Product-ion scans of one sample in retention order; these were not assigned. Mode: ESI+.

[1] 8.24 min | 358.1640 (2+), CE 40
mz	INTENSITY
358.1642	999
349.1599	22
317.1784	47
311.0649	35
300.9673	20
293.0541	81
277.6402	47
277.1380	139
228.0578	25
219.0525	28
216.4634	64
203.0227	31
196.1120	22
191.0235	27
177.0073	21
158.9965	46
156.0361	51
149.0124	112
147.0309	61
131.0016	153
121.1012	21
112.9914	31
107.0855	21
98.9758	44
97.0285	19
95.0861	43
93.0704	45
91.0394	19
90.9770	33
85.0288	19
81.0706	48
79.0549	45
73.0292	30
69.0704	22
67.0549	61
61.0291	20

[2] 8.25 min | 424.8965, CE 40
mz	INTENSITY
289.1758	115
288.9221	871
220.9348	541
90.9772	999
84.0811	47

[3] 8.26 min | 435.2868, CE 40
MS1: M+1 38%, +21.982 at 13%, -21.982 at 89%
mz	INTENSITY
435.2852	999
300.9676	120
214.2687	320
214.2355	110
184.0737	71
147.1173	55
126.9592	47
90.9770	92
60.9316	52

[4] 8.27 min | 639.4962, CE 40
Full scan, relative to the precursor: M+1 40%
mz	INTENSITY
639.4980	999
593.3669	22
462.1304	27
389.9716	24
332.3987	23
300.9816	66
215.2159	22
112.1347	22
71.0524	32

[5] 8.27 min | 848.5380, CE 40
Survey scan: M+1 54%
mz	INTENSITY
781.5432	173
780.5485	999
721.4669	235
580.8534	149
571.9127	185
300.9819	456
300.9199	194
146.9817	615
86.0967	360
67.9547	135

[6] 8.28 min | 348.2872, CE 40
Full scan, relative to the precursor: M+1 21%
mz	INTENSITY
348.2870	999
300.9616	8
215.3057	31

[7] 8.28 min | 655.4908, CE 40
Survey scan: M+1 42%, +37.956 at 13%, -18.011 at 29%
mz	INTENSITY
655.4909	999
300.9659	32
228.3787	12
217.3962	100
84.6832	10
72.8340	24
72.8292	21
65.1030	12
62.3690	13
58.2974	11

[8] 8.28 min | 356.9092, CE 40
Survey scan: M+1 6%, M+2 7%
mz	INTENSITY
343.2150	52
325.2047	58
320.2551	47
289.1755	76
288.9219	645
287.0059	55
220.9346	549
217.0363	91
91.0578	97
90.9771	999
73.0475	98

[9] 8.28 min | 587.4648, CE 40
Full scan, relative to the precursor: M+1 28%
mz	INTENSITY
587.4611	999
532.6761	23
529.2433	22
520.2413	29
300.9896	21
300.9482	39
213.2708	33
156.1143	24
90.9770	33
64.9779	45
64.9472	20
50.0155	23

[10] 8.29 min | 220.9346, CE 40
mz	INTENSITY
214.2670	58
138.0910	42
90.9770	999
58.0658	550

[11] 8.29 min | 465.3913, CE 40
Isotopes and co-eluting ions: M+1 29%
mz	INTENSITY
465.3920	999
343.3396	16
342.8913	15
300.9804	23
215.9703	107
215.9437	43
184.0738	23
119.0464	17
113.9346	14
86.0966	14
62.9826	17

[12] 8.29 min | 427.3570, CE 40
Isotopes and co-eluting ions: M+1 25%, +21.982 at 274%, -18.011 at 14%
mz	INTENSITY
427.3618	993
409.3462	93
309.2791	195
300.9866	50
300.9468	83
275.2717	51
271.2038	193
173.0963	57
163.1481	51
149.1329	64
147.1168	50
145.1016	76
139.1480	62
137.0597	105
135.1166	87
133.1013	53
123.1168	78
121.1009	114
119.0855	52
111.1166	50
109.1013	113
109.0648	88
107.0857	127
105.0698	55
97.1014	128
95.0859	187
93.0701	116
90.9770	97
83.0861	999
81.0707	265
79.0548	54
71.0861	115
69.0706	420
67.0548	84
57.0707	226
55.0550	398

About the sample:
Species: Triticum aestivum
MS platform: Thermo Q Exactive HF-X Orbitrap
Run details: extract: 80% methanol; method: positive polarity, C18; strain: Zhengmai 7698; material: grain; sample source: wheat grains; cultivar: ZM7698
Title: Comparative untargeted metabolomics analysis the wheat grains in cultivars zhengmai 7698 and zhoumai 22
